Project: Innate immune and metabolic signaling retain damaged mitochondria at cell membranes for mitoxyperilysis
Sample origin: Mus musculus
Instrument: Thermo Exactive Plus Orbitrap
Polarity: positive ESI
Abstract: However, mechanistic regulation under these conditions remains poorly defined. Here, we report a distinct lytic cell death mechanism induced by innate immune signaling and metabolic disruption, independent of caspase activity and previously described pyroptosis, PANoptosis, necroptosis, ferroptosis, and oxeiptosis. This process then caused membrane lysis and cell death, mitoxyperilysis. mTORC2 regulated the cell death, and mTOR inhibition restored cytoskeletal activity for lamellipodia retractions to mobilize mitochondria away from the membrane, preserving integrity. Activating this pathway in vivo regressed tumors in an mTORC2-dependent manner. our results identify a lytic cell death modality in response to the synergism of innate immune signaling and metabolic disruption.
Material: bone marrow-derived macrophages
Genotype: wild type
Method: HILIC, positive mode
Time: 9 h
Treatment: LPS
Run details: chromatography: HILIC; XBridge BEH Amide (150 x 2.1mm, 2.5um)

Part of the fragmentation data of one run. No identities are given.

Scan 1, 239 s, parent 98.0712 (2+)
98.0713 (100%) / 70.0652 (87%) / 81.0447 (64%) / 56.0498 (64%) / 81.0699 (30%) / 57.0450 (25%) / 79.0542 (17%) / 54.0342 (16%) / 55.0546 (14%) / 69.0574 (14%) / 68.0496 (6%) / 71.0856 (5%) / 57.0212 (4%) / 83.0729 (3%)

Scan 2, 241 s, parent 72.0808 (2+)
72.0808 (100%) / 55.0545 (2%) / 57.0576 (1%)

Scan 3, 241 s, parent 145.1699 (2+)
100.1120 (100%) / 58.0654 (57%) / 121.9661 (53%) / 145.1700 (19%) / 72.0808 (8%) / 62.9292 (7%) / 128.1434 (6%) / 89.0597 (5%) / 57.0702 (4%) / 101.1154 (3%) / 103.9555 (3%) / 73.0841 (2%)

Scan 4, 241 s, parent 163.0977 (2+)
54.0342 (100%) / 81.0447 (71%) / 122.0713 (64%) / 163.0978 (32%) / 107.0491 (30%) / 135.0805 (18%) / 57.0702 (17%) / 89.0597 (13%) / 105.0335 (6%) / 140.0818 (6%) / 55.0546 (6%) / 136.0869 (6%) / 82.0525 (4%) / 123.0792 (3%)

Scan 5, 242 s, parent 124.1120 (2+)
124.1121 (100%) / 83.0603 (40%) / 83.0559 (24%) / 81.0699 (20%) / 82.0525 (13%) / 83.0239 (11%) / 96.0807 (8%) / 79.0542 (8%) / 82.0651 (5%)

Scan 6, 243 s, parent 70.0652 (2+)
70.0652 (100%) / 68.0496 (6%) / 55.0420 (4%) / 53.0389 (1%)

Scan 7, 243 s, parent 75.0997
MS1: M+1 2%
75.0998 (100%) / 75.0553 (1%)

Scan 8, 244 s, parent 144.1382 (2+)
100.1121 (100%) / 72.0808 (84%) / 144.1384 (43%) / 58.0654 (24%) / 126.1278 (5%) / 81.0699 (4%) / 86.0964 (2%)

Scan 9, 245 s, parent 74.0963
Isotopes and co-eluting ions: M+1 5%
74.0964 (100%)

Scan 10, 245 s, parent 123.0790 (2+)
82.0526 (100%) / 123.0799 (9%) / 81.0700 (2%)

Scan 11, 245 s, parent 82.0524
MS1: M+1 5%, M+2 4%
82.0525 (100%) / 55.0375 (87%) / 54.0341 (22%) / 67.0293 (12%)

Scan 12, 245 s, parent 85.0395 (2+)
85.0396 (100%) / 85.0760 (2%)
